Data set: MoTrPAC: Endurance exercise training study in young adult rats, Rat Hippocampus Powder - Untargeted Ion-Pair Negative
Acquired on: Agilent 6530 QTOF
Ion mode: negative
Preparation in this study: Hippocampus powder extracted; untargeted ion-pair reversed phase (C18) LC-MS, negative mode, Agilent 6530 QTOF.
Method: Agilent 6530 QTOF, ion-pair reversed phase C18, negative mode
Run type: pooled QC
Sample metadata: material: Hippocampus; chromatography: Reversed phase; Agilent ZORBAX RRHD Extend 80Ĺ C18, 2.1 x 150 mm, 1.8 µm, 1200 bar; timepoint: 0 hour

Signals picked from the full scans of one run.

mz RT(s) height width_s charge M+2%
636.999 460 9.4e2 10 - -
130.945 461 4.1e3 18 - -
555.033 461 2.8e3 7 - -
673.018 461 2.4e3 6 - -
511.227 461 1.9e3 9 - -
837.043 461 1.6e3 7 - -
580.989 461 1.2e3 17 - -
571.019 461 1.2e3 10 - -
726.984 461 1.1e3 13 - -
372.171 461 9.4e2 18 - -
629.053 462 2.8e3 7 - -
651.037 462 2.7e3 7 1 -
933.046 462 1.7e3 7 - -
418.095 462 1.5e3 8 - -
911.064 462 1.5e3 5 - -
566.079 462 1.3e3 6 - -
482.999 462 1.2e3 7 - -
949.013 462 1.0e3 5 - -
859.028 462 9.4e2 10 - -
489.041 463 2.9e3 22 - -
303.033 463 2.9e3 8 - -
563.061 463 2.6e3 9 - -
438.995 463 2.4e3 10 - -
358.947 463 2.4e3 5 - -
577.015 463 1.8e3 9 - -
407.020 463 1.6e3 6 - -
327.012 463 1.5e3 9 - -
565.012 463 1.5e3 8 - -
955.030 463 1.2e3 10 - -
705.000 463 1.1e3 8 - -
494.201 463 1.1e3 10 - -
622.997 463 1.1e3 8 - -
356.992 463 1.1e3 10 - -
724.111 463 9.9e2 8 - -
217.004 463 9.7e2 19 - -
607.026 464 3.8e3 7 1 -
867.057 464 2.4e3 7 - -
527.013 464 2.2e3 10 - -
363.008 464 2.1e3 9 - -
445.011 464 2.0e3 13 - -
603.001 464 2.0e3 15 - -
629.004 464 1.5e3 7 - -
214.181 464 1.4e3 16 - -
423.024 464 1.3e3 11 - -
845.071 464 1.2e3 6 - -
678.122 464 1.2e3 7 - -
684.999 464 1.1e3 13 - -
473.146 464 1.0e3 8 - -
883.020 464 9.1e2 7 - -
541.035 465 3.2e3 8 - -
889.041 465 1.9e3 6 - -
578.192 465 1.6e3 4 - -
464.083 465 1.2e3 5 - -
793.026 465 1.1e3 13 - -
1149.065 465 1.0e3 7 - -
496.194 465 9.7e2 12 - -
1171.046 465 9.2e2 9 - -
520.997 466 1.7e3 8 - -
801.063 466 1.4e3 6 - -
823.045 466 1.2e3 7 - -
627.020 470 1.6e3 8 - -
865.069 470 1.2e3 4 - -
953.043 470 1.1e3 5 - -
627.068 471 3.1e3 6 1 -
493.026 471 2.2e3 6 - -
423.968 471 2.1e3 7 - -
465.023 471 1.4e3 5 - -
606.982 471 1.2e3 5 - -
188.019 471 1.2e3 7 - -
690.061 471 1.0e3 6 - -
887.049 471 1.0e3 9 - -
724.996 471 9.4e2 5 - -
605.039 472 4.2e3 8 - -
471.039 472 2.9e3 6 - -
405.031 472 2.4e3 6 - -
427.016 472 2.3e3 7 - -
553.047 472 2.3e3 7 - -
1037.043 472 1.8e3 7 - -
482.996 472 1.3e3 6 - -
745.032 472 1.2e3 6 - -
685.014 472 1.0e3 8 - -
481.018 472 1.0e3 7 - -
842.053 472 9.9e2 6 - -
1053.014 472 9.6e2 7 - -
899.063 472 9.5e2 7 - -
985.009 472 9.2e2 6 - -
420.998 473 3.4e3 7 - -
1100.043 473 2.6e3 8 1 -
1009.049 473 2.4e3 5 - -
1031.030 473 2.3e3 8 - -
429.988 473 2.3e3 6 - -
789.006 473 2.0e3 6 1 -
503.000 473 1.9e3 7 - -
767.021 473 1.6e3 7 - -
839.019 473 1.5e3 5 - -
524.980 473 1.4e3 9 - -
1049.023 473 1.1e3 8 - -
560.198 473 1.1e3 7 - -
907.094 473 1.1e3 5 - -
945.038 473 1.1e3 6 1 -
448.994 473 9.3e2 7 - -
691.028 474 3.7e3 7 1 -
762.117 474 3.1e3 5 1 -
1086.155 474 1.9e3 5 1 -
1113.040 474 1.8e3 5 - -
1135.022 474 1.6e3 7 - -
748.006 474 1.5e3 6 - -
769.993 474 1.5e3 6 - -
1116.008 474 1.2e3 6 - -
530.999 474 9.7e2 5 - -
492.985 475 2.2e3 10 - -
706.993 475 1.2e3 6 - -
1010.051 477 2.0e3 9 - -
422.926 478 3.1e3 5 - -
1078.022 478 3.0e3 4 1 -
1019.050 478 2.6e3 3 1 -
1063.010 478 2.4e3 3 - -
1032.032 478 2.1e3 6 - -
1094.024 478 1.6e3 12 - -
694.012 478 1.6e3 4 - -
324.010 478 1.1e3 7 - -
1071.051 479 3.3e3 6 1 -
1065.044 479 3.2e3 6 - -
983.926 479 1.7e3 7 - -
376.092 479 1.1e3 6 - -
829.996 479 9.6e2 6 - -
1043.060 480 3.9e3 7 1 20
622.037 480 3.7e3 7 1 -
1082.058 480 2.4e3 7 1 -
431.987 480 2.2e3 7 - -
459.991 480 2.1e3 6 - -
1124.012 480 1.9e3 6 - -
724.114 480 1.5e3 9 - -
1128.997 480 1.4e3 4 1 -
1114.031 480 1.3e3 6 - -
801.989 480 1.2e3 6 - -
700.102 480 9.8e2 5 - -
1109.000 480 9.5e2 4 - -
1097.065 481 4.1e3 6 - -
1073.583 481 3.9e3 5 1 -
754.009 481 3.3e3 6 1 -
1084.070 481 3.1e3 6 2 -
1065.577 481 2.4e3 4 - -
446.935 481 2.1e3 6 - -
902.555 481 2.0e3 5 2 -
739.125 481 1.7e3 6 - -
461.943 481 1.6e3 5 - -
466.003 481 1.5e3 7 - -
1103.558 481 9.9e2 4 - -
770.018 481 9.6e2 7 - -
1080.585 482 4.0e3 5 1 -
1112.070 482 3.7e3 5 - -
1091.573 482 3.5e3 5 2 -
906.573 482 2.6e3 4 - -
910.561 482 2.6e3 5 - -
384.005 482 2.5e3 7 - -
1088.583 482 2.5e3 4 - -
1139.021 482 2.1e3 5 - -
728.065 482 2.0e3 6 - -
1099.075 482 1.7e3 7 2 -
1095.559 482 1.7e3 5 - -
921.052 482 1.6e3 5 - -
1087.553 482 1.4e3 5 - -
410.005 482 1.0e3 6 - -
1195.997 482 1.0e3 6 - -
824.977 482 9.9e2 5 - -
914.041 482 9.1e2 5 - -
917.562 483 2.6e3 5 - -
749.042 483 1.9e3 7 - -
1126.038 483 1.8e3 5 - -
763.007 483 1.8e3 6 - -
825.993 483 1.7e3 6 - -
1077.071 483 1.5e3 5 - -
899.570 483 1.4e3 5 - -
847.978 483 9.6e2 6 - -
851.978 483 9.4e2 7 - -
817.057 486 4.0e3 5 1 -
466.035 486 2.5e3 3 - -
1119.122 486 2.3e3 3 - -
384.032 486 1.8e3 5 - -
348.043 486 1.8e3 6 - -
848.037 486 1.7e3 5 - -
749.094 486 1.6e3 6 - -
826.051 486 1.5e3 5 - -
1148.099 486 1.5e3 4 - -
867.047 486 1.4e3 7 - -
811.041 486 1.3e3 5 - -
469.015 486 1.0e3 6 - -
911.030 486 9.5e2 7 - -
446.965 487 9.7e2 7 - -
581.108 488 2.0e3 5 - -
532.005 488 1.2e3 9 - -
218.049 489 2.0e3 7 - -
59.015 492 1.3e3 13 - -
902.256 492 1.0e3 9 - -
504.999 495 9.1e2 15 - -
955.975 498 1.1e3 16 - -
134.047 500 2.1e3 7 - -
356.104 500 1.4e3 6 - -
296.082 500 1.3e3 6 - -
958.323 500 1.1e3 10 1 -
658.262 500 1.0e3 11 - -
463.011 502 1.4e3 22 - -
116.928 503 1.0e3 9 - -
130.944 505 1.4e3 18 - -
132.925 506 1.2e3 7 - -
1100.119 509 3.8e3 4 - -
794.060 509 2.9e3 15 - -
730.120 509 2.6e3 13 - -
1035.145 509 1.8e3 4 - -
668.111 509 1.4e3 5 - -
1102.120 509 1.1e3 12 - -
1017.156 509 1.1e3 7 - -
1107.127 509 1.1e3 5 - -
688.085 509 1.1e3 6 - -
1096.102 510 4.2e3 11 - -
1079.138 510 4.2e3 11 1 79
429.062 510 4.2e3 12 - -
1070.156 510 3.2e3 10 - -
666.102 510 2.9e3 11 1 -
889.135 510 2.6e3 10 - -
670.093 510 2.5e3 10 - -
738.086 510 2.2e3 13 - -
797.103 510 2.2e3 15 - -
1099.158 510 2.1e3 12 - -
1098.102 510 2.0e3 11 - -
792.091 510 1.6e3 12 - -
63.534 510 1.5e3 9 - -
63.505 510 1.5e3 8 - -
62.814 510 1.4e3 7 - -
1087.152 510 1.3e3 14 - -
62.495 510 1.0e3 6 - -
52.928 510 9.2e2 8 - -
61.063 511 3.0e3 7 - -
80.565 511 2.9e3 6 - -
63.454 511 2.6e3 9 - -
576.075 511 2.5e3 11 - -
61.617 511 2.4e3 7 - -
1013.164 511 2.3e3 9 1 -
61.538 511 1.9e3 8 - -
79.209 511 1.8e3 6 - -
80.446 511 1.7e3 6 - -
62.016 511 1.7e3 8 - -
461.997 511 1.5e3 14 - -
126.794 511 1.4e3 5 - -
80.742 511 1.4e3 5 - -
60.905 511 1.4e3 7 - -
79.150 511 1.3e3 7 - -
81.812 511 1.3e3 6 - -
75.136 511 1.0e3 5 - -
59.881 512 3.3e3 7 - -
60.116 512 3.2e3 7 - -
61.697 512 3.0e3 7 - -
60.038 512 3.0e3 7 - -
59.803 512 3.0e3 7 - -
59.906 512 2.9e3 7 - -
79.267 512 2.4e3 5 - -
61.856 512 2.3e3 7 - -
89.745 512 2.2e3 6 - -
518.061 512 2.0e3 8 - -
59.853 512 1.9e3 7 - -
60.748 512 1.8e3 4 - -
79.386 512 1.8e3 5 - -
62.226 512 1.6e3 9 - -
102.238 512 1.6e3 6 - -
89.837 512 1.5e3 5 - -
809.060 512 1.3e3 12 - -
61.273 512 1.3e3 5 - -
63.025 512 1.3e3 7 - -
61.909 512 1.3e3 5 - -
125.942 512 1.2e3 6 - -
81.932 512 1.2e3 7 - -
688.621 512 1.2e3 6 - -
443.986 512 1.2e3 12 - -
124.457 512 1.1e3 4 - -
793.046 513 3.1e3 10 - -
60.011 513 3.1e3 6 - -
368.039 513 2.5e3 13 - -
78.961 513 2.4e3 10 - -
80.625 513 2.2e3 4 - -
310.927 513 2.1e3 7 - -
61.222 513 2.0e3 5 - -
61.776 513 2.0e3 8 - -
61.010 513 2.0e3 6 - -
61.168 513 2.0e3 4 - -
80.507 513 1.9e3 7 - -
63.294 513 1.8e3 6 - -
102.107 513 1.6e3 5 - -
178.884 513 1.4e3 8 - -
125.729 513 1.3e3 5 - -
81.752 513 1.3e3 7 - -
107.580 513 1.3e3 4 - -
102.042 513 1.2e3 5 - -
63.133 513 1.2e3 8 - -
75.221 513 1.2e3 4 - -
82.768 513 1.2e3 6 - -
953.147 513 1.1e3 15 - -
89.698 513 1.1e3 4 - -
466.013 513 1.1e3 17 - -
127.004 513 1.0e3 4 - -
211.002 513 9.9e2 8 - -
60.591 513 9.7e2 6 - -
125.304 513 9.6e2 4 - -
1070.654 514 2.8e3 10 - -
888.634 514 2.8e3 10 - -
61.115 514 2.7e3 7 - -
1059.161 514 2.6e3 9 2 -
731.077 514 2.2e3 9 - -
62.334 514 1.9e3 8 - -
62.973 514 1.6e3 7 - -
81.871 514 1.5e3 9 - -
885.625 514 1.5e3 10 2 -
91.702 514 1.5e3 7 - -
83.127 514 1.4e3 6 - -
125.869 514 1.4e3 7 - -
64.584 514 1.3e3 7 - -
62.386 514 1.3e3 7 - -
103.677 514 1.2e3 7 - -
718.108 514 1.1e3 13 - -
62.444 514 1.0e3 6 - -
83.184 514 1.0e3 7 - -
75.311 514 9.0e2 6 - -
1065.172 515 3.8e3 11 1 -
899.624 515 3.5e3 6 - -
504.046 515 2.8e3 13 - -
319.039 515 2.5e3 13 - -
361.076 515 2.4e3 10 - -
896.616 515 2.0e3 11 - -
581.116 515 2.0e3 7 - -
1097.106 515 1.8e3 11 - -
1140.107 515 1.4e3 9 1 -
65.887 515 1.4e3 7 - -
590.092 515 1.3e3 11 - -
96.970 515 1.3e3 13 - -
1162.090 515 1.3e3 13 - -
64.745 515 1.2e3 8 - -
905.127 515 1.2e3 7 - -
54.500 515 1.2e3 8 - -
63.401 515 1.1e3 7 - -
54.576 515 1.1e3 7 - -
63.347 515 1.1e3 8 - -
65.558 515 1.0e3 8 - -
923.138 515 9.3e2 9 - -
1074.159 516 2.5e3 10 - -
1084.650 516 2.2e3 11 - -
1081.643 516 2.1e3 7 - -
816.047 516 1.8e3 13 1 -
65.234 516 1.7e3 9 - -
586.048 516 1.6e3 12 - -
1071.153 516 1.4e3 11 - -
942.111 516 1.4e3 6 - -
65.398 516 1.3e3 4 - -
65.072 516 1.2e3 7 - -
795.056 516 1.2e3 10 - -
526.028 517 3.4e3 15 1 -
606.086 517 3.3e3 15 1 -
1160.141 517 2.5e3 13 1 -
1182.121 517 2.1e3 9 1 53
627.111 517 1.4e3 4 - -
927.110 517 1.2e3 6 - -
685.134 517 1.1e3 6 - -
450.041 518 4.0e3 16 - -
516.012 518 3.0e3 11 - -
1163.104 518 2.8e3 8 - -
432.039 518 2.4e3 16 - -
1185.095 518 2.0e3 6 1 -
608.032 518 1.7e3 10 - -
822.060 518 1.2e3 8 - -
1191.108 518 1.0e3 7 - -
885.056 519 3.8e3 10 1 -
513.037 519 3.6e3 9 - -
61.989 519 3.5e3 25 - -
568.045 519 2.8e3 6 - -
937.093 519 2.5e3 6 - -
535.019 519 2.0e3 9 - -
835.057 519 1.5e3 18 - -
529.004 519 1.3e3 9 - -
1107.128 519 1.1e3 6 - -
560.080 519 1.0e3 5 - -
532.044 520 4.3e3 7 1 -
432.035 520 2.3e3 16 - -
453.015 520 1.4e3 15 - -
795.062 520 9.3e2 10 - -
1051.945 521 9.4e2 19 - -
970.032 522 1.9e3 8 1 -
1011.309 522 1.8e3 11 - -
617.020 522 9.4e2 9 - -
600.989 523 1.1e3 14 - -
685.965 524 9.1e2 17 - -
614.047 525 1.5e3 15 - -
608.101 527 1.0e3 6 - -
983.994 528 2.9e3 25 - -
130.944 529 1.7e3 15 - -
390.134 530 1.8e3 7 - -
737.196 530 1.3e3 6 1 -
610.148 531 1.4e3 5 - -
59.015 533 1.0e3 26 - -
580.140 535 1.4e3 8 - -
632.100 537 2.3e3 6 - -
682.183 537 1.6e3 4 - -
